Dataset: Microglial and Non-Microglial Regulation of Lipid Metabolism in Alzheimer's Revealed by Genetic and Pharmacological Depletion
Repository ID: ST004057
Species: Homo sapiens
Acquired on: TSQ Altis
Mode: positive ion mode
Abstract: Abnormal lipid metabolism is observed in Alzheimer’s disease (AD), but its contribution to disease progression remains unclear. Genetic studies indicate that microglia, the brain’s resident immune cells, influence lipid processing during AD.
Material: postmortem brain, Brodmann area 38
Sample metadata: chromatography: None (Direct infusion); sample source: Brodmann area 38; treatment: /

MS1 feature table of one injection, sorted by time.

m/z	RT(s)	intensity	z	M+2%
436.5	18	1.9e4	-	-
534.2	19	1.2e5	-	-
492.2	19	1.2e5	-	-
471.3	19	9.7e4	1	-
202.0	19	8.7e4	-	-
491.4	19	7.8e4	-	-
459.3	19	7.4e4	-	-
463.2	19	6.4e4	-	-
432.7	19	1.9e4	-	-
418.6	19	1.5e4	-	-
358.1	20	8.7e4	-	-
586.8	20	5.8e4	-	-
433.3	20	4.0e4	-	-
410.8	20	2.0e4	-	-
468.3	21	1.3e5	-	-
345.1	21	1.1e5	-	-
566.4	21	1.0e5	-	-
483.2	21	1.0e5	-	-
469.2	21	8.8e4	-	-
512.8	21	1.8e4	-	-
444.4	22	1.1e5	-	-
521.1	22	5.7e4	-	-
555.9	22	5.4e4	-	-
554.9	22	4.3e4	-	-
376.9	22	3.2e4	-	-
427.2	22	1.3e5	1	-
222.1	22	7.3e4	-	-
569.9	22	5.9e4	-	-
585.0	22	4.2e4	-	-
537.7	22	2.5e4	-	-
453.8	22	2.4e4	-	-
544.3	23	1.2e5	-	-
543.1	23	1.1e5	-	-
362.3	23	9.7e4	-	-
411.2	23	6.4e4	-	-
378.4	23	6.0e4	-	-
569.2	23	5.5e4	-	-
430.3	23	4.3e4	-	-
412.3	23	4.3e4	-	-
478.4	24	1.3e5	-	-
562.2	24	1.3e5	-	-
442.5	24	1.0e5	-	-
443.2	24	7.8e4	-	-
413.2	24	6.7e4	-	-
357.1	24	6.1e4	-	-
597.8	24	5.8e4	-	-
398.0	24	4.2e4	-	-
515.2	24	4.2e4	-	-
413.9	24	3.3e4	-	-
514.2	24	3.2e4	-	-
443.8	24	1.4e4	-	-
372.2	25	1.3e5	-	-
373.1	25	1.3e5	1	-
452.2	25	1.2e5	-	-
532.2	25	1.2e5	-	-
510.4	25	1.2e5	-	-
470.2	25	1.0e5	-	-
511.1	25	7.7e4	-	-
453.2	25	7.4e4	-	-
425.2	25	7.1e4	-	-
334.3	25	4.7e4	-	-
482.3	25	3.6e4	-	-
395.8	25	2.0e4	-	-
466.0	25	1.8e4	-	-
472.5	25	9.4e3	-	-
392.1	26	1.1e5	-	-
582.8	26	9.4e4	-	-
556.6	26	7.7e4	-	-
557.4	26	7.3e4	-	-
391.5	26	5.4e4	-	-
571.7	26	3.2e4	-	-
509.0	26	3.0e4	-	-
529.2	26	2.9e4	-	-
450.9	26	2.7e4	-	-
409.4	26	2.3e4	-	-
391.1	26	1.3e5	-	-
347.1	26	1.3e5	-	-
402.2	26	1.3e5	-	-
484.0	26	1.2e5	-	-
346.1	26	1.1e5	-	-
390.2	26	9.8e4	-	-
534.2	26	8.7e4	-	-
345.2	26	8.1e4	-	-
495.7	26	6.1e4	-	-
579.8	26	5.6e4	-	-
487.1	26	3.2e4	-	-
402.8	26	3.1e4	-	-
415.8	26	3.0e4	-	-
432.2	27	1.2e5	-	-
361.2	27	1.2e5	-	-
433.0	27	1.1e5	-	-
437.2	27	9.9e4	-	-
434.2	27	7.3e4	-	-
256.1	27	2.7e4	-	-
288.4	27	2.7e4	-	-
555.2	27	2.2e4	-	-
526.2	28	1.3e5	-	-
536.4	28	1.1e5	-	-
528.2	28	1.0e5	-	-
557.9	28	9.5e4	-	-
564.5	28	8.9e4	-	-
472.1	28	8.3e4	-	-
555.8	28	8.2e4	-	-
506.2	28	7.9e4	-	-
476.2	28	7.0e4	-	-
474.3	28	6.4e4	-	-
572.2	28	6.2e4	-	-
334.2	28	5.8e4	-	-
567.5	28	4.7e4	-	-
439.0	28	1.9e4	-	-
513.7	28	1.9e4	-	-
470.7	28	1.8e4	-	-
427.7	28	8.5e3	-	-
278.2	29	9.8e4	-	-
406.3	29	7.7e4	-	-
401.4	29	7.5e4	-	-
534.5	29	4.2e4	-	-
446.6	29	1.9e4	-	-
456.8	29	1.5e4	-	-
260.1	30	1.3e5	-	-
308.2	30	1.1e5	-	-
515.2	30	5.7e4	-	-
501.3	30	3.3e4	-	-
517.3	30	1.2e5	-	-
320.1	30	1.1e5	-	-
518.1	30	1.1e5	-	-
287.2	30	1.0e5	-	-
520.2	30	7.9e4	-	-
443.2	30	7.9e4	1	-
445.1	30	6.5e4	-	-
319.2	30	5.9e4	-	-
282.1	30	5.7e4	-	-
446.1	30	5.6e4	-	-
498.7	30	4.9e4	1	-
511.7	30	3.0e4	-	-
467.7	30	2.5e4	-	-
525.6	30	1.8e4	-	-
453.6	30	9.9e3	-	-
331.1	31	1.2e5	-	-
592.8	31	5.3e4	-	-
442.6	31	1.9e4	-	-
360.2	32	1.1e5	-	-
590.4	33	1.3e5	-	-
486.3	33	9.5e4	-	-
587.8	33	9.4e4	-	-
584.0	33	9.2e4	1	-
587.4	33	9.1e4	-	-
496.3	33	9.1e4	-	-
582.7	33	8.1e4	-	-
421.3	33	8.1e4	-	-
475.3	33	5.8e4	-	-
597.8	33	5.7e4	-	-
474.4	33	3.9e4	-	-
424.8	33	2.6e4	-	-
438.2	33	1.8e4	-	-
345.2	34	1.2e5	1	-
393.2	34	1.0e5	-	-
391.1	34	1.0e5	-	-
411.1	34	9.7e4	-	-
395.2	34	9.6e4	1	-
394.3	34	8.6e4	-	-
505.2	34	7.8e4	-	-
342.1	34	5.0e4	-	-
392.1	34	4.8e4	-	-
362.2	34	4.4e4	-	-
510.1	34	3.7e4	-	-
422.7	34	1.1e4	-	-
383.1	34	1.2e5	-	-
375.2	34	1.1e5	-	-
409.3	34	1.1e5	1	-
405.2	34	1.0e5	-	-
369.2	34	9.3e4	1	-
414.9	34	9.2e4	-	-
399.4	34	8.5e4	-	-
407.2	34	8.4e4	-	-
404.2	34	8.2e4	-	-
373.2	34	7.9e4	1	-
427.2	34	7.5e4	1	-
401.2	34	7.0e4	-	-
396.2	34	6.6e4	-	-
397.1	34	5.3e4	-	-
376.1	34	4.9e4	-	-
400.2	34	4.9e4	-	-
402.2	34	4.7e4	-	-
412.2	34	4.7e4	-	-
403.1	34	4.2e4	-	-
378.3	34	3.6e4	-	-
371.2	34	3.6e4	-	-
388.8	34	2.6e4	-	-
426.2	34	2.5e4	-	-
389.4	34	2.2e4	-	-
384.5	34	2.1e4	-	-
431.5	34	1.5e4	-	-
341.1	35	1.3e5	-	-
332.2	35	1.2e5	-	-
347.2	35	1.1e5	-	-
324.1	35	1.0e5	-	-
322.1	35	9.8e4	-	-
441.0	35	9.6e4	-	-
359.1	35	9.1e4	-	-
481.3	35	8.9e4	-	-
406.1	35	4.8e4	-	-
390.2	35	4.6e4	-	-
355.8	35	3.6e4	-	-
452.1	35	2.5e4	-	-
401.5	35	2.3e4	-	-
577.4	36	1.3e5	-	-
316.2	36	1.1e5	-	-
214.1	36	1.0e5	-	-
565.5	36	8.1e4	-	-
318.1	36	8.1e4	-	-
423.2	36	7.4e4	-	-
515.4	36	7.1e4	-	-
419.2	36	7.0e4	-	-
408.6	36	6.6e4	-	-
514.7	36	5.3e4	-	-
306.2	36	4.7e4	-	-
492.3	36	4.6e4	-	-
407.8	36	4.4e4	-	-
403.6	36	3.9e4	-	-
489.9	36	3.8e4	-	-
409.9	36	2.2e4	-	-
536.3	37	1.3e5	-	-
464.3	37	9.7e4	-	-
462.4	37	9.3e4	-	-
489.3	37	8.3e4	-	-
288.1	37	7.5e4	-	-
491.3	37	5.5e4	-	-
480.3	37	4.6e4	-	-
260.0	37	4.0e4	-	-
494.8	37	3.6e4	-	-
439.2	38	1.3e5	1	-
438.4	38	1.2e5	-	-
471.2	38	9.9e4	-	-
456.2	38	9.5e4	-	-
558.2	38	9.1e4	-	-
463.3	38	8.8e4	-	-
506.2	38	8.5e4	-	-
434.4	38	8.3e4	1	-
435.0	38	7.9e4	-	-
470.2	38	7.9e4	-	-
457.3	38	7.7e4	-	-
276.2	38	7.6e4	-	-
442.2	38	6.4e4	-	-
441.4	38	6.0e4	-	-
254.1	38	5.9e4	-	-
472.3	38	5.8e4	-	-
436.2	38	5.8e4	-	-
461.2	38	5.2e4	-	-
228.1	38	5.0e4	-	-
473.5	38	4.7e4	-	-
554.8	38	4.1e4	-	-
451.0	38	3.7e4	-	-
516.9	38	3.5e4	-	-
476.2	38	3.5e4	-	-
256.1	38	3.2e4	-	-
454.0	38	3.2e4	-	-
466.6	38	1.6e4	-	-
526.2	38	1.3e5	-	-
563.6	38	1.2e5	1	-
537.1	38	1.0e5	-	-
523.4	38	8.6e4	-	-
539.3	38	7.1e4	-	-
542.5	38	6.3e4	-	-
568.8	38	5.8e4	-	-
529.0	39	1.1e5	-	-
469.3	39	1.1e5	-	-
478.3	39	1.1e5	-	-
312.2	39	1.1e5	-	-
467.1	39	9.3e4	1	-
459.3	39	8.9e4	-	-
423.2	39	8.8e4	-	-
495.3	39	8.1e4	-	-
499.2	39	8.1e4	-	-
477.2	39	8.1e4	-	-
479.2	39	8.0e4	-	-
487.3	39	8.0e4	-	-
488.1	39	7.7e4	-	-
501.4	39	7.4e4	-	-
330.2	39	7.3e4	-	-
465.3	39	6.7e4	-	-
500.4	39	6.3e4	-	-
453.2	39	6.2e4	-	-
486.2	39	5.8e4	-	-
432.2	39	5.5e4	-	-
460.3	39	5.3e4	-	-
418.0	39	4.9e4	-	-
458.4	39	4.9e4	-	-
472.9	39	4.9e4	-	-
424.2	39	4.7e4	-	-
466.3	39	4.5e4	-	-
489.0	39	4.5e4	-	-
445.9	39	4.1e4	-	-
426.8	39	3.7e4	-	-
499.8	39	3.0e4	-	-
446.6	39	2.8e4	-	-
413.8	39	1.1e4	-	-
494.2	40	9.2e4	-	-
417.3	40	8.8e4	-	-
482.0	40	7.9e4	-	-
445.2	40	5.4e4	-	-
370.2	40	5.2e4	-	-
398.6	40	2.9e4	-	-
385.9	40	2.5e4	-	-
369.1	41	1.2e5	-	-
417.0	41	5.3e4	-	-
454.8	41	1.5e4	-	-
373.1	42	1.2e5	-	-
510.2	42	1.2e5	-	-
374.2	42	5.9e4	-	-
324.1	42	4.6e4	-	-
421.2	42	1.3e5	-	-
356.4	42	1.2e5	-	-
539.4	42	1.2e5	-	-
403.2	42	9.1e4	-	-
558.7	42	8.4e4	-	-
386.3	42	7.5e4	-	-
540.6	42	7.0e4	-	-
420.3	42	7.0e4	-	-
390.1	42	5.5e4	-	-
411.1	42	5.5e4	-	-
562.2	43	1.3e5	-	-
569.2	43	1.3e5	-	-
554.9	43	1.1e5	-	-
515.4	43	1.1e5	-	-
503.3	43	1.1e5	-	-
560.1	43	9.0e4	-	-
513.4	43	8.8e4	-	-
514.3	43	8.6e4	-	-
505.4	43	8.4e4	-	-
550.6	43	7.2e4	-	-
511.1	43	6.9e4	-	-
512.7	43	6.3e4	-	-
449.2	44	1.3e5	1	-
344.1	44	1.3e5	-	-
413.3	44	1.2e5	-	-
272.1	44	1.2e5	-	-
456.2	44	1.2e5	-	-
429.3	44	1.2e5	-	-
406.2	44	1.0e5	-	-
248.1	44	1.0e5	-	-
495.2	44	1.0e5	-	-
200.2	44	1.0e5	-	-
439.3	44	9.1e4	-	-
435.3	44	8.9e4	-	-
419.3	44	7.5e4	-	-
433.2	44	7.4e4	-	-
463.4	44	7.2e4	-	-
396.0	44	7.0e4	-	-
318.1	44	6.9e4	-	-
453.2	44	6.9e4	-	-
447.2	44	6.7e4	-	-
497.3	44	6.5e4	-	-
434.0	44	6.4e4	-	-
428.3	44	6.1e4	-	-
402.3	44	5.4e4	-	-
431.2	44	5.3e4	-	-
426.1	44	5.3e4	-	-
446.3	44	5.1e4	-	-
477.5	44	4.6e4	-	-
498.3	44	4.2e4	-	-
458.1	44	3.1e4	-	-
427.3	45	1.1e5	-	-
483.2	45	1.1e5	-	-
482.6	45	7.9e4	-	-
486.9	45	6.3e4	-	-
333.3	45	3.7e4	-	-
334.4	46	4.0e4	-	-
487.2	47	1.2e5	-	-
465.6	47	2.2e4	-	-
434.3	47	1.3e5	-	-
469.2	47	1.3e5	-	-
477.1	47	1.1e5	-	-
385.2	47	1.0e5	-	-
479.2	47	9.2e4	-	-
472.2	47	7.2e4	-	-
403.5	47	7.1e4	-	-
460.4	47	4.4e4	-	-
466.2	47	3.7e4	-	-
427.9	47	2.3e4	-	-
416.1	48	1.2e5	-	-
463.9	48	9.9e4	-	-
510.3	48	9.5e4	-	-
455.1	48	9.3e4	-	-
496.1	48	9.1e4	-	-
513.9	48	8.8e4	-	-
443.2	48	8.6e4	-	-
457.3	48	7.5e4	1	-
418.2	48	7.2e4	-	-
433.2	48	6.7e4	-	-
442.2	48	6.7e4	-	-
453.2	48	6.6e4	-	-
426.4	48	6.3e4	-	-
480.2	48	6.0e4	-	-
417.1	48	5.9e4	-	-
446.2	48	5.5e4	-	-
514.9	48	4.9e4	-	-
423.7	48	4.0e4	-	-
429.7	48	2.4e4	-	-
425.1	49	1.3e5	-	-
